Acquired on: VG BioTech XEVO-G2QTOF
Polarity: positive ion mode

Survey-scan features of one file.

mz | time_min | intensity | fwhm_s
182.962 | 13.15 | 3.2e2 | 1
128.971 | 13.15 | 4.1e2 | 1
258.887 | 13.15 | 8.2e2 | 2
453.786 | 13.16 | 4.5e2 | 3
180.991 | 13.16 | 3.5e2 | 1
184.960 | 13.16 | 3.2e2 | 2
195.993 | 13.16 | 3.1e2 | 3
89.504 | 13.16 | 4.4e2 | 1
258.883 | 13.17 | 4.9e2 | 1
111.020 | 13.17 | 4.8e2 | 2
96.962 | 13.17 | 7.1e2 | 1
159.962 | 13.18 | 5.2e2 | 1
97.969 | 13.18 | 8.0e2 | 5
184.987 | 13.18 | 5.2e2 | 2
182.959 | 13.18 | 3.0e2 | 2
112.955 | 13.18 | 3.0e2 | 1
114.968 | 13.18 | 3.0e2 | 3
156.968 | 13.19 | 5.7e2 | 1
183.985 | 13.19 | 4.3e2 | 0
126.972 | 13.19 | 3.1e2 | 3
187.958 | 13.19 | 3.5e2 | 2
117.936 | 13.19 | 3.8e2 | 2
159.970 | 13.20 | 4.8e2 | 1
183.989 | 13.20 | 3.3e2 | 1
241.885 | 13.20 | 3.4e2 | 1
117.933 | 13.20 | 3.0e2 | 2
142.962 | 13.20 | 4.9e2 | 3
182.962 | 13.21 | 4.1e2 | 2
156.964 | 13.21 | 4.4e2 | 2
287.890 | 13.21 | 3.8e2 | 1
180.991 | 13.21 | 3.6e2 | 3
303.880 | 13.22 | 3.6e2 | 1
163.941 | 13.22 | 3.5e2 | 1
142.961 | 13.22 | 3.7e2 | 3
154.965 | 13.22 | 2.9e2 | 1
184.988 | 13.22 | 4.5e2 | 1
276.895 | 13.22 | 3.7e2 | 1
172.957 | 13.22 | 3.3e2 | 1
159.964 | 13.22 | 7.1e2 | 4
139.963 | 13.23 | 4.5e2 | 5
303.885 | 13.23 | 2.9e2 | 1
258.887 | 13.23 | 6.8e2 | 5
126.972 | 13.23 | 3.3e2 | 1
184.984 | 13.24 | 4.7e2 | 2
199.989 | 13.25 | 6.5e2 | 2
183.988 | 13.25 | 4.7e2 | 3
112.956 | 13.25 | 3.4e2 | 2
139.986 | 13.25 | 2.9e2 | 4
145.926 | 13.26 | 3.2e2 | 1
145.930 | 13.26 | 6.7e2 | 1
184.986 | 13.26 | 5.7e2 | 3
156.966 | 13.26 | 5.0e2 | 6
180.989 | 13.26 | 3.3e2 | 1
303.883 | 13.27 | 3.7e2 | 1
163.942 | 13.27 | 4.0e2 | 2
184.982 | 13.27 | 3.1e2 | 1
182.963 | 13.28 | 3.9e2 | 1
159.965 | 13.28 | 4.4e2 | 1
117.935 | 13.28 | 4.1e2 | 2
199.993 | 13.28 | 3.2e2 | 1
178.991 | 13.29 | 3.0e2 | 1
139.967 | 13.29 | 5.4e2 | 2
187.965 | 13.29 | 3.2e2 | 1
163.945 | 13.29 | 3.9e2 | 1
183.990 | 13.29 | 3.5e2 | 0
135.943 | 13.29 | 3.0e2 | 2
184.963 | 13.29 | 3.6e2 | 1
159.967 | 13.30 | 6.0e2 | 2
145.927 | 13.30 | 3.6e2 | 2
241.884 | 13.30 | 3.2e2 | 1
183.985 | 13.30 | 3.2e2 | 1
142.960 | 13.30 | 5.1e2 | 3
182.962 | 13.30 | 4.7e2 | 0
187.957 | 13.31 | 3.3e2 | 1
199.989 | 13.31 | 4.0e2 | 1
111.018 | 13.31 | 3.1e2 | 1
159.963 | 13.32 | 4.6e2 | 1
184.962 | 13.32 | 3.5e2 | 1
453.785 | 13.32 | 3.2e2 | 1
142.963 | 13.33 | 3.5e2 | 3
183.987 | 13.33 | 3.2e2 | 1
159.966 | 13.33 | 6.0e2 | 2
111.986 | 13.34 | 3.5e2 | 1
258.887 | 13.34 | 5.5e2 | 2
199.991 | 13.34 | 3.7e2 | 2
182.964 | 13.35 | 3.2e2 | 1
187.959 | 13.35 | 3.6e2 | 1
258.883 | 13.35 | 3.9e2 | 1
111.020 | 13.35 | 4.4e2 | 1
142.958 | 13.35 | 3.6e2 | 0
199.988 | 13.36 | 3.3e2 | 1
184.985 | 13.36 | 4.9e2 | 2
159.963 | 13.36 | 5.7e2 | 1
183.989 | 13.36 | 2.9e2 | 2
258.881 | 13.36 | 3.0e2 | 1
110.018 | 13.37 | 3.8e2 | 1
159.967 | 13.37 | 4.9e2 | 1
199.988 | 13.38 | 3.4e2 | 1
96.961 | 13.40 | 5.8e2 | 5
117.934 | 13.40 | 3.2e2 | 2
